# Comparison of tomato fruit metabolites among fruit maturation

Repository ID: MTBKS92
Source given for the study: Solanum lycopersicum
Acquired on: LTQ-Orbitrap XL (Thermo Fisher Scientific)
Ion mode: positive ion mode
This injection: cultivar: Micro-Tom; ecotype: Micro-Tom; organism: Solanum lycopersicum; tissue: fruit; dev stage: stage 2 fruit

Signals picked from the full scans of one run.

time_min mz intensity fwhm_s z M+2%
20.75 701.828 8.9e4 8 - -
20.75 577.691 7.3e4 8 - -
20.75 1271.715 6.8e4 10 - -
20.75 680.031 6.3e4 21 - -
20.75 133.050 5.7e4 11 - -
20.75 123.173 5.2e4 10 - -
20.75 277.092 4.5e4 20 - -
20.78 662.262 3.8e5 25 - -
20.78 141.346 3.5e5 13 - -
20.78 1274.618 3.5e5 13 1 -
20.78 865.379 3.4e5 15 - -
20.78 407.733 3.2e5 15 2 -
20.78 241.071 2.7e5 17 - -
20.78 865.713 2.5e5 17 3 -
20.78 868.730 2.4e5 17 3 -
20.78 489.261 2.3e5 20 2 -
20.78 678.285 2.0e5 22 - -
20.78 853.082 1.7e5 17 3 -
20.78 663.769 1.4e5 22 - -
20.78 189.740 1.4e5 11 - -
20.78 189.733 1.4e5 15 - -
20.78 199.157 1.1e5 15 - -
20.78 442.848 1.1e5 24 3 -
20.78 203.615 1.0e5 17 - -
20.78 1270.852 9.5e4 11 1 -
20.78 189.717 9.2e4 17 - -
20.78 578.112 8.8e4 10 - -
20.78 189.748 8.6e4 17 - -
20.78 161.080 8.5e4 22 - -
20.78 198.374 8.3e4 11 - -
20.78 577.961 8.0e4 20 - -
20.78 421.134 7.9e4 10 - -
20.78 199.169 7.9e4 8 - -
20.78 189.750 7.5e4 20 - -
20.78 641.801 7.2e4 13 - -
20.78 577.723 7.0e4 13 - -
20.78 856.731 6.9e4 8 - -
20.78 657.829 6.8e4 21 2 -
20.78 189.714 6.8e4 17 - -
20.78 189.720 6.8e4 18 - -
20.78 577.800 6.8e4 14 - -
20.78 189.727 6.7e4 20 - -
20.78 189.761 6.7e4 17 - -
20.78 189.753 6.6e4 21 - -
20.78 189.756 6.6e4 18 - -
20.78 223.060 6.4e4 13 - -
20.78 189.709 6.4e4 18 - -
20.78 189.759 6.3e4 20 - -
20.78 189.770 6.1e4 18 - -
20.78 189.779 6.0e4 10 - -
20.78 189.706 5.9e4 18 - -
20.78 198.372 5.7e4 18 - -
20.78 538.218 5.6e4 17 - -
20.78 189.698 5.3e4 17 - -
20.78 309.987 5.0e4 13 - -
20.78 189.711 4.8e4 22 - -
20.78 658.041 4.7e4 15 - -
20.78 189.772 4.7e4 21 - -
20.78 189.700 4.5e4 11 - -
20.78 189.689 4.5e4 7 - -
20.78 488.737 4.4e4 8 - -
20.78 335.735 4.3e4 11 - -
20.78 1042.534 4.1e4 10 2 -
20.78 796.647 4.0e4 13 - -
20.78 189.692 3.9e4 14 - -
20.78 189.781 3.9e4 20 - -
20.80 259.081 3.7e5 18 1 -
20.80 437.190 2.6e5 22 - -
20.80 115.039 2.1e5 22 - -
20.80 670.788 2.0e5 24 1 -
20.80 645.544 1.7e5 15 - -
20.80 645.294 1.6e5 17 - -
20.80 327.455 1.6e5 10 - -
20.80 647.786 1.3e5 17 2 -
20.80 869.733 1.3e5 20 - -
20.80 577.938 8.5e4 8 - -
20.80 577.845 8.2e4 14 - -
20.80 327.471 7.8e4 15 - -
20.80 870.068 7.8e4 13 - -
20.80 577.974 7.5e4 11 - -
20.80 1271.758 7.5e4 8 - -
20.80 577.816 7.5e4 10 - -
20.80 199.180 6.7e4 45 - -
20.80 189.723 6.6e4 20 - -
20.80 577.906 6.5e4 15 - -
20.80 939.944 6.0e4 18 - -
20.80 161.206 5.4e4 21 - -
20.80 875.393 4.3e4 15 - -
20.80 198.377 4.2e4 7 - -
20.80 307.991 4.0e4 11 - -
20.80 203.866 4.0e4 15 - -
20.82 855.393 1.8e5 17 3 -
20.82 574.374 1.0e5 17 1 -
20.82 437.525 7.5e4 22 - -
20.82 457.133 5.7e4 15 - -
20.82 793.724 3.8e4 10 - -
20.85 435.128 3.6e5 11 1 -
20.85 488.169 1.1e5 23 - -
20.85 658.792 9.4e4 18 - -
20.85 854.084 8.6e4 17 - -
